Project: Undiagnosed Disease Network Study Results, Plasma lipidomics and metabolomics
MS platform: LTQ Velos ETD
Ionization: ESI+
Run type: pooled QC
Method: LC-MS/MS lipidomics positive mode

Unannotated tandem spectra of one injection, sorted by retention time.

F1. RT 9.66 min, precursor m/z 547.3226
LARGE: 487.3076, 529.4158, 530.3356 | MEDIUM: 265.0265, 309.2282, 361.1336, 417.3053, 433.3069, 443.3440, 447.3163, 459.4189, 473.3344, 485.5277, 486.6612, 488.3428, 489.3221, 501.4875, 503.4235, 511.4392, 512.2685, 528.5947 | SMALL: 305.2991

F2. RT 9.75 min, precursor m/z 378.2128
LARGE: 99.1252, 113.0666, 115.0209, 157.0948, 248.1125, 360.2486, 361.2372 | MEDIUM: 101.1177, 123.1183, 125.1269, 141.0585, 142.1818, 149.1624, 159.1492, 179.1314, 181.0609, 187.1219, 191.1984, 231.1011, 318.2642, 342.2596, 343.2411

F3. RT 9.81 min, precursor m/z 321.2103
LARGE: 303.2466 | MEDIUM: 123.1517, 151.1958, 191.1295, 193.1694, 233.1205, 261.1339, 263.1701, 275.2300, 277.2762, 279.1306, 285.2766, 293.2754, 304.2442 | SMALL: 137.0927, 149.1036, 163.1979, 207.2012, 219.1868, 223.2379, 257.1482, 265.3243

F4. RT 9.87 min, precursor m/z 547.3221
LARGE: 417.1495, 487.2573, 489.3250, 528.5665, 529.4061, 530.3388 | MEDIUM: 309.1686, 345.1585, 361.2124, 389.3494, 415.3291, 435.2802, 447.3120, 459.2705, 473.3547, 485.4365, 488.2265, 501.4160, 503.3773, 511.3547, 512.3356, 538.4643

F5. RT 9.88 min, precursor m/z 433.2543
LARGE: 415.3293, 416.2465 | MEDIUM: 165.1846, 283.3318, 333.1459, 345.2136, 373.2158, 387.3081, 397.2759, 398.2883, 405.4569 | SMALL: 166.1311, 303.1775, 317.2264, 319.2571, 320.8827, 322.9286, 335.2484, 374.3555, 375.3006, 389.3264, 414.2192

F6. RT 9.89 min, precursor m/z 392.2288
LARGE: 99.0936, 113.0217, 149.0259, 156.9978, 280.1696, 357.1469, 374.3236, 375.1570 | MEDIUM: 111.1268, 115.0935, 123.0613, 127.0448, 150.0112, 153.0732, 195.1149, 261.2573, 262.1917, 279.0495, 329.1167, 332.2426, 341.2551, 356.3479

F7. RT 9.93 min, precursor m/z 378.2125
LARGE: 97.1288, 99.0370, 101.1092, 111.1469, 113.0418, 115.0651, 123.1469, 141.0583, 157.1227, 248.1979, 318.2677, 343.2458, 360.1840, 361.1495 | MEDIUM: 85.0973, 109.0489, 142.0892, 155.1125, 159.0633, 181.2233, 231.2645, 290.2905

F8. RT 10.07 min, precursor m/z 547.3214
LARGE: 487.3868, 528.6212, 529.4912, 530.3926 | MEDIUM: 303.1179, 343.1657, 415.2583, 417.3629, 433.4055, 447.4377, 459.3669, 470.4894, 471.3554, 485.4683, 488.3102, 489.3961, 501.4210, 503.4498, 511.4651, 512.3475 | SMALL: 359.2555, 538.7043

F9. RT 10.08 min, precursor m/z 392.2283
LARGE: 97.0675, 99.1220, 113.0695, 149.0290, 157.1164, 280.1869, 357.2540, 374.2395, 375.2332 | MEDIUM: 111.1406, 115.0881, 123.0614, 127.0393, 167.0882, 262.1953, 279.2189, 329.2400, 332.2792, 334.2102, 341.0639, 356.3827, 373.3427

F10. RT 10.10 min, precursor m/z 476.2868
LARGE: 441.4002, 459.3601, 460.3543 | MEDIUM: 347.2973, 389.3230, 403.2866, 417.1858, 419.2743, 431.4594, 433.3799, 442.2122, 458.4826, 468.7523 | SMALL: 123.1644, 291.1741, 319.2735, 331.2468, 363.2960, 375.2897, 377.3689, 415.4018, 421.2428

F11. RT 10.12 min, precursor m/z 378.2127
LARGE: 99.0308, 101.0242, 111.0544, 115.1314, 123.1636, 141.1217, 155.1473, 157.1151, 248.1671, 342.3239, 343.2734, 361.2626 | MEDIUM: 125.0125, 139.1321, 151.1747, 159.1562, 195.2025, 238.2262, 290.3480, 318.3136, 320.2567, 332.3085

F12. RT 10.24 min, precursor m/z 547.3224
LARGE: 417.2569, 528.5296, 529.4397, 530.3510 | MEDIUM: 375.3719, 431.1760, 433.3294, 447.2921, 459.4769, 473.3153, 485.5383, 487.4076, 488.3810, 489.3702, 501.5108, 503.2281, 511.5099, 512.4019, 538.6209 | SMALL: 303.2607, 321.3484, 359.2219

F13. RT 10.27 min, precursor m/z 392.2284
LARGE: 97.0824, 112.9924, 149.0679, 157.0649, 262.1516, 280.2167, 357.2285, 374.3865, 375.1699 | MEDIUM: 99.0895, 123.1131, 125.1054, 126.9808, 141.0541, 150.1801, 167.1947, 278.9293, 317.1240, 329.2342, 332.2635, 341.1507, 356.2135

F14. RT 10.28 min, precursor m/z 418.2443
LARGE: 401.3339, 402.2689 | MEDIUM: 127.1142, 275.1767, 289.2425, 293.1918, 307.1962, 331.2662, 359.1187, 361.1744, 363.2439, 373.3480, 375.2957, 383.2932, 384.1509, 400.6764 | SMALL: 179.1474, 191.2391, 279.2271, 303.3054, 335.3686, 342.3189

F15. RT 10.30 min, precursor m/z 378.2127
LARGE: 97.0421, 99.0507, 113.1089, 115.1430, 141.0675, 157.0808, 248.1825, 318.3053, 343.1098, 360.2280, 361.1260 | MEDIUM: 121.1560, 124.0349, 127.0980, 142.1602, 155.1122, 195.0182, 210.0960, 231.1277, 320.3218, 332.7182, 334.1504

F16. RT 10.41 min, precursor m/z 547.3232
LARGE: 417.2103, 528.4771, 529.4401, 530.3505 | MEDIUM: 266.9943, 403.3710, 459.3741, 471.4082, 473.2491, 485.4555, 487.3606, 489.3678, 503.1908, 511.5005, 512.3659, 538.2172 | SMALL: 303.2273, 343.2531, 362.3710, 419.3207, 443.0586, 505.4188

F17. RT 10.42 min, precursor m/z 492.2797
LARGE: 362.2365, 474.3717, 475.2695 | MEDIUM: 111.1005, 113.0556, 123.0982, 141.0399, 157.1763, 173.2090, 213.2254, 248.2218, 320.3018, 338.3772, 404.2251, 417.0838, 418.2985, 432.3516, 434.3401, 457.2176 | SMALL: 131.1283, 210.9668, 433.4233

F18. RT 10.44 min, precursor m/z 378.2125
LARGE: 97.0515, 101.0642, 111.1047, 113.0847, 115.0652, 123.0953, 131.1723, 141.1671, 157.1714, 248.1453, 342.2703, 343.2206, 360.2394, 361.1592 | MEDIUM: 109.1297, 137.1086, 142.0549, 159.1421, 195.2322, 275.1820, 301.2293, 318.2415

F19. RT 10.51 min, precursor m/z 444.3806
LARGE: 426.3403, 427.2554 | MEDIUM: 123.0634, 311.2460, 325.3858, 384.2050, 385.2446, 399.2407, 409.1760 | SMALL: 197.1382, 255.2168, 256.2578, 283.2325, 309.2599, 313.2371, 314.2186, 339.2475, 367.2029, 381.2320, 386.2246, 398.3022, 403.1050

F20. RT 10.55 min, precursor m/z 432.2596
LARGE: 415.3128, 416.2517 | MEDIUM: 313.3023, 320.9966, 373.2249, 387.3187, 397.2376, 398.3041 | SMALL: 123.0900, 275.1405, 289.1712, 303.2367, 312.3707, 319.0732, 322.9477, 333.2912, 345.1055, 375.3468, 389.3018, 405.3026, 414.4287, 424.9875

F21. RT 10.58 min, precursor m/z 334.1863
LARGE: 97.1110, 101.0328, 157.0710, 171.1296, 299.2390, 316.2099, 317.2628 | MEDIUM: 109.1376, 121.1345, 123.0903, 125.0282, 131.1264, 135.1074, 149.1130, 155.1548, 167.1995, 169.1544, 183.2188, 204.1595, 215.2441, 274.1898, 306.2699

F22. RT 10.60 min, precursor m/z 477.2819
LARGE: 459.3660, 460.3735 | MEDIUM: 347.2480, 377.2873, 389.3413, 417.3736, 419.2514, 430.9004, 433.3078, 441.3875, 458.5033 | SMALL: 291.0702, 363.2373, 373.2917, 400.3323, 403.3610, 415.4359, 418.4453, 420.1516, 421.2463, 442.3441, 469.0212

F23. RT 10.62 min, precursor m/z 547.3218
LARGE: 417.3289, 487.3151, 528.6553, 529.5115, 530.4274 | MEDIUM: 321.2657, 357.3093, 433.1716, 447.3633, 459.4168, 471.2810, 473.3149, 488.4725, 489.3928, 501.3962, 503.4214, 510.5851, 511.4939, 512.2906 | SMALL: 305.2249, 415.3427, 434.8808

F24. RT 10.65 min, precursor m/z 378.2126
LARGE: 99.1124, 101.1283, 111.1370, 141.1690, 157.1300, 248.1563, 360.3056, 361.2275 | MEDIUM: 109.1296, 121.1435, 169.1649, 231.0785, 247.2497, 259.2582, 315.1679, 318.2148, 319.3763, 327.1921, 334.8208, 336.1747, 342.3819, 343.2308

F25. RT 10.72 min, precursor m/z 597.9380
LARGE: 107.8837, 123.0414, 137.0572, 181.0830, 190.0117, 195.1007, 223.0961, 237.1078, 243.1577, 251.1242, 281.1364, 283.2655, 293.7185, 295.1511, 317.2114, 319.2236, 353.1716, 449.7343, 510.3671, 516.5081, 579.4374, 583.4271

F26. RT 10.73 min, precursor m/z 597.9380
LARGE: 467.3238, 537.2422, 538.1078, 579.4415, 580.4313, 581.4783 | MEDIUM: 267.1707, 295.2493, 337.2693, 339.1828, 353.2758, 409.2063, 439.3018, 468.2459, 476.9584, 509.3014, 521.3781, 523.3492, 539.2682, 540.3074, 562.4395, 563.3845

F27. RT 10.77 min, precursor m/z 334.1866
LARGE: 316.1907, 317.2445 | MEDIUM: 97.0813, 109.1154, 111.1075, 113.1447, 115.1279, 123.0712, 141.1617, 149.1252, 157.1241, 167.0847, 169.1405, 171.0814, 215.1330, 274.2867, 299.1431 | SMALL: 95.1234, 155.0562, 170.1723, 206.1098, 276.1625

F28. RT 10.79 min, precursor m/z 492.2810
LARGE: 362.2851, 432.2540, 457.3238, 473.5232, 474.4424, 475.2823 | MEDIUM: 99.1094, 111.1184, 113.1197, 123.0602, 157.1479, 211.1751, 248.2051, 338.1572, 404.3222, 415.2704, 418.1945, 429.4182, 441.3683, 447.3180, 456.3667, 484.0069

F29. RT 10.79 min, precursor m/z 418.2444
LARGE: 360.8397 | MEDIUM: 109.1010 | SMALL: 95.0854, 99.0438, 123.0802, 157.0380, 191.0659, 193.1987, 233.8005, 315.0764, 335.2944, 335.8300, 363.1654, 388.3028, 401.3360

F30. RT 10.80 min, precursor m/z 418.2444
LARGE: 401.2906, 402.2087 | MEDIUM: 275.1668, 279.2286, 289.2875, 305.1578, 331.3924, 359.1828, 361.1716, 363.2304, 373.3294, 375.2091, 383.2360, 384.2469 | SMALL: 127.1571, 195.2036, 291.2900, 303.3006, 313.2418, 319.2254, 345.1796, 362.0255

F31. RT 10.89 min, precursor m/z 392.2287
LARGE: 99.0688, 113.0203, 149.0982, 150.0555, 157.1429, 279.0279, 280.1649, 357.2928, 374.3200, 375.1758 | MEDIUM: 95.0862, 109.1107, 115.1420, 141.1798, 169.1396, 223.1573, 261.0540, 262.1067, 281.0522, 329.1459, 334.2896, 341.3578

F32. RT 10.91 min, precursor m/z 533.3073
LARGE: 497.4789, 515.4646, 524.8428 | MEDIUM: 403.2804, 445.3604, 473.2617, 475.3135, 487.4578, 498.4125, 514.5461, 516.2731 | SMALL: 329.2039, 343.2392, 363.1656, 407.4133, 417.3287, 419.3347, 435.2367, 474.2032, 479.4855, 489.1162, 521.7468

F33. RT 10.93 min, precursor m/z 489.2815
LARGE: 471.3505, 472.2831, 480.7871 | MEDIUM: 283.1268, 317.1859, 357.1642, 359.1587, 377.2354, 401.2124, 415.3223, 429.3036, 431.2599, 433.0536, 443.3633, 445.3723, 453.5065, 454.3352, 470.4569 | SMALL: 327.2621, 341.1173, 447.3954, 457.2260

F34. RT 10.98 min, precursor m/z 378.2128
LARGE: 97.1291, 99.0362, 101.0896, 111.1493, 113.1211, 115.0870, 123.1492, 141.1740, 157.0461, 248.1186, 317.9229, 360.2977, 361.2579 | MEDIUM: 95.1321, 109.1278, 137.1180, 155.1509, 171.1213, 290.2989, 320.3213, 342.3524, 343.2014

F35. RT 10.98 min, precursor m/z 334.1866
LARGE: 97.1192, 157.0722, 169.0542, 171.1062, 299.2190, 316.3288, 317.2432 | MEDIUM: 99.0897, 109.0205, 113.1450, 115.0698, 127.1414, 149.1603, 155.1780, 167.1274, 187.0252, 215.1136, 243.1663, 257.0825, 274.1941, 288.2419, 298.2574

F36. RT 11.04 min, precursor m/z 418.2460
LARGE: 359.2358, 401.3517, 402.2278 | MEDIUM: 113.1488, 123.1398, 195.1433, 275.0642, 279.2566, 289.1371, 293.2723, 307.2452, 313.3652, 319.2832, 331.3152, 345.3209, 361.2097, 363.1954, 373.3585, 383.3230, 384.2701, 400.6809, 410.9131

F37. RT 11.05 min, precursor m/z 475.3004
LARGE: 458.4974, 459.3293 | MEDIUM: 113.0235, 123.1263, 346.3382, 399.2112, 420.2686, 441.0900, 457.3730 | SMALL: 99.1198, 111.0391, 157.0535, 169.1248, 181.1480, 215.1405, 232.2170, 329.3740, 401.2972, 413.3528, 416.4389, 419.3697, 425.1834

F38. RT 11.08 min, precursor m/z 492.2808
LARGE: 362.2747, 432.3344, 473.3674, 474.3923, 475.2524 | MEDIUM: 111.0432, 113.1114, 131.1379, 141.1590, 157.0031, 181.0233, 287.2607, 403.2485, 404.4243, 417.2233, 431.4426, 446.4084, 447.3304, 455.6877, 456.7197, 457.3467, 483.5905

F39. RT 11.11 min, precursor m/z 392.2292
LARGE: 113.0805, 149.0206, 149.9948, 262.2195, 280.1887, 357.3745, 374.3355, 375.1960 | MEDIUM: 91.1149, 92.0587, 97.1343, 99.0565, 115.1420, 123.0316, 157.0843, 167.1507, 168.0168, 261.2347, 315.0126, 329.2147, 332.2923, 384.3066

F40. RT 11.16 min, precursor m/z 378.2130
LARGE: 97.0800, 99.1048, 111.0733, 113.1058, 115.1193, 123.1585, 141.0607, 157.1006, 248.2253, 318.0338, 343.2319, 360.2562, 361.2250 | MEDIUM: 95.1171, 114.0899, 153.1171, 171.1718, 181.0812, 229.1628, 231.1584, 290.0941, 320.2495

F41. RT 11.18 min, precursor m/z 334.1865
LARGE: 97.0292, 113.1274, 169.1388, 171.1412, 316.2178, 317.2597 | MEDIUM: 115.0473, 123.0097, 149.1115, 157.1575, 167.1579, 181.2259, 204.1570, 215.2639, 243.2032, 250.2139, 271.2170, 274.1723, 289.1099, 299.0399, 306.2580, 325.7097

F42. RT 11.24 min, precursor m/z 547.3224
LARGE: 417.2973, 528.5061, 529.4327, 530.3558 | MEDIUM: 359.0730, 443.3766, 459.2760, 473.3377, 487.2787, 489.3494, 501.4599, 503.3681, 511.5305, 512.3602, 538.5685 | SMALL: 309.1855, 377.2476, 389.2786, 445.0390, 470.5308, 485.3236, 488.4234

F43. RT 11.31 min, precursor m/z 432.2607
LARGE: 97.0644, 98.9841, 99.0440, 107.0855, 109.0657, 109.1014, 111.0790, 115.0738, 123.0801, 123.1164, 149.1311, 154.1227, 158.0038, 171.1499, 255.2978, 311.2944, 312.2966, 313.3020, 385.7039, 415.3562, 416.3526, 418.7193

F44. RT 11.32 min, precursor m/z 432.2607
LARGE: 415.3641, 416.3041 | MEDIUM: 123.0609, 303.2582, 312.3878, 321.1335, 345.3669, 371.3504, 373.1812, 375.2048, 387.3961, 389.2671, 391.4380, 392.4809, 397.3555, 398.3685 | SMALL: 227.1715, 319.2080, 331.2885, 356.0672, 359.0767, 405.4759

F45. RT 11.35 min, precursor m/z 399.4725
LARGE: 199.0731, 299.1624 | MEDIUM: 101.0959, 123.0416, 137.0573, 143.0105, 183.0622, 209.0775, 267.1212 | SMALL: 98.9840, 124.9995, 153.0517, 181.0840, 195.0993, 207.0969, 211.0943, 237.1093, 239.0905, 243.0981, 296.2974, 311.1468, 381.3177

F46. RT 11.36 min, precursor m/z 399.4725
LARGE: 299.1614 | MEDIUM: 199.0530, 311.3015, 381.2294 | SMALL: 225.1442, 255.1884, 267.1545, 300.2555, 339.1147, 353.3448

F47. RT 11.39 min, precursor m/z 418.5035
LARGE: 359.4387, 376.3920, 377.4022, 400.2790, 401.2180 | MEDIUM: 111.0695, 157.1462, 180.1677, 341.1151, 360.0885, 361.0836, 373.2947, 383.2365 | SMALL: 123.1440, 179.2302, 199.1886, 213.1755, 235.1891, 294.1927, 382.2904, 386.3169, 402.3230

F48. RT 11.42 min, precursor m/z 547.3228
LARGE: 528.5977, 529.4808, 530.3505 | MEDIUM: 295.2203, 401.2641, 417.3605, 459.3360, 485.5034, 487.2825, 488.3260, 489.3363, 501.2850, 503.3922, 511.4300, 512.3499 | SMALL: 275.2406, 357.1532, 375.2467, 415.2345, 431.3159, 447.3493, 471.2743

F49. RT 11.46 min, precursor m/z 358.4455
LARGE: 92.0674 | MEDIUM: 103.0339, 114.0827, 178.0732, 210.8258, 221.9717, 310.1130, 342.0510, 343.8295

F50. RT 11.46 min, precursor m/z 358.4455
LARGE: 326.3575, 340.2557, 341.2044 | MEDIUM: 113.0775, 169.1821, 197.0589, 227.1864, 253.2755, 255.2674, 267.3347, 271.2229, 277.2758, 284.3507, 285.1138, 295.3181, 297.2676, 299.2089, 300.2248, 301.1199, 313.2814, 322.3640, 323.2825

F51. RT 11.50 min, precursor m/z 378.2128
LARGE: 97.1316, 99.0525, 113.0803, 157.0047, 360.2231, 361.2282, 378.2148 | MEDIUM: 101.0894, 111.0997, 115.0766, 137.1451, 141.1499, 142.0095, 158.9451, 195.1755, 222.1971, 248.2525, 318.1743, 327.3015, 334.0951, 342.3336, 343.1381

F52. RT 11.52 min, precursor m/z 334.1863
LARGE: 97.1202, 149.0999, 169.1069, 171.0424, 299.1635, 316.2120, 317.1931 | MEDIUM: 99.1019, 109.0585, 113.1261, 115.1421, 123.1239, 125.1169, 131.0410, 141.1469, 157.0744, 204.0651, 205.1332, 215.1382, 257.2027, 274.1827, 306.3217

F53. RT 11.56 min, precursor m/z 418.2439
LARGE: 359.3433, 401.3149, 402.2708 | MEDIUM: 127.1618, 195.1633, 275.1550, 277.2644, 305.1733, 307.3301, 319.2231, 331.2013, 357.3861, 361.2625, 363.2322, 373.3265, 375.2520, 377.2070, 383.3336, 384.2278 | SMALL: 109.1485, 289.3163, 360.3938

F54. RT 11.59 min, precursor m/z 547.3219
LARGE: 528.4949, 529.4451, 530.3026 | MEDIUM: 417.3326, 433.2070, 459.2792, 471.2837, 487.2100, 489.3388, 501.3499, 503.3957, 511.6223, 512.3917 | SMALL: 343.2541, 345.2505, 361.2715, 377.4073, 405.3372, 415.3021, 431.2892, 443.3397, 485.3159

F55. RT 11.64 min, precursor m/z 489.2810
LARGE: 317.1231, 377.1115, 429.2707, 471.2858, 472.3064, 480.7844 | MEDIUM: 267.1117, 335.1396, 345.2727, 357.3024, 359.1487, 389.2488, 401.1758, 412.0489, 415.1353, 431.2151, 443.3093, 445.1755, 453.3782, 454.3093 | SMALL: 301.2339, 433.2809

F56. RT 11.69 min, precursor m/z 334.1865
LARGE: 101.1256, 109.1469, 113.0863, 115.0406, 149.1534, 169.1201, 171.1848, 299.2531, 316.2310, 317.1410 | MEDIUM: 125.0993, 157.1741, 167.2027, 204.0822, 215.0447, 218.2540, 257.2002, 271.0931, 274.1887, 289.1544, 290.2907, 292.2552

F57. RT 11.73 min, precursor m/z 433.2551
LARGE: 415.2540, 416.2645 | MEDIUM: 275.1885, 303.2154, 319.2776, 320.9890, 322.9482, 333.2085, 345.2489, 373.2231, 375.2137, 387.2847, 397.2256, 398.2563 | SMALL: 247.2166, 289.1844, 291.1498, 307.1911, 313.3347, 370.1849, 389.2318, 391.3003

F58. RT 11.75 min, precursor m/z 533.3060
LARGE: 403.3073, 473.3488, 497.4166, 515.4590, 516.3073, 524.7733 | MEDIUM: 255.1562, 343.2802, 389.3539, 417.3315, 419.3608, 433.2465, 445.2400, 457.3769, 459.3199, 475.2670, 489.3552, 498.3207, 514.5192 | SMALL: 391.3431, 474.5670, 487.3319

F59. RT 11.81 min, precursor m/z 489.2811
LARGE: 317.1306, 377.1580, 471.4137, 472.2638, 480.8171 | MEDIUM: 265.0354, 287.3551, 333.1787, 335.2141, 345.3143, 359.3210, 401.1475, 427.3004, 429.1988, 431.2358, 445.3457, 453.5263, 454.3539 | SMALL: 261.2495, 391.2338, 415.2090, 447.2472

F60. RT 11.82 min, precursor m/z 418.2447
LARGE: 401.2308, 402.2028 | MEDIUM: 127.0682, 195.0851, 275.1909, 289.0753, 293.2829, 331.3046, 359.3068, 361.1407, 363.2218, 373.3035, 377.2336, 383.3076, 384.2670 | SMALL: 124.9937, 193.0974, 235.2554, 279.1403, 305.2853, 319.1889, 375.2448
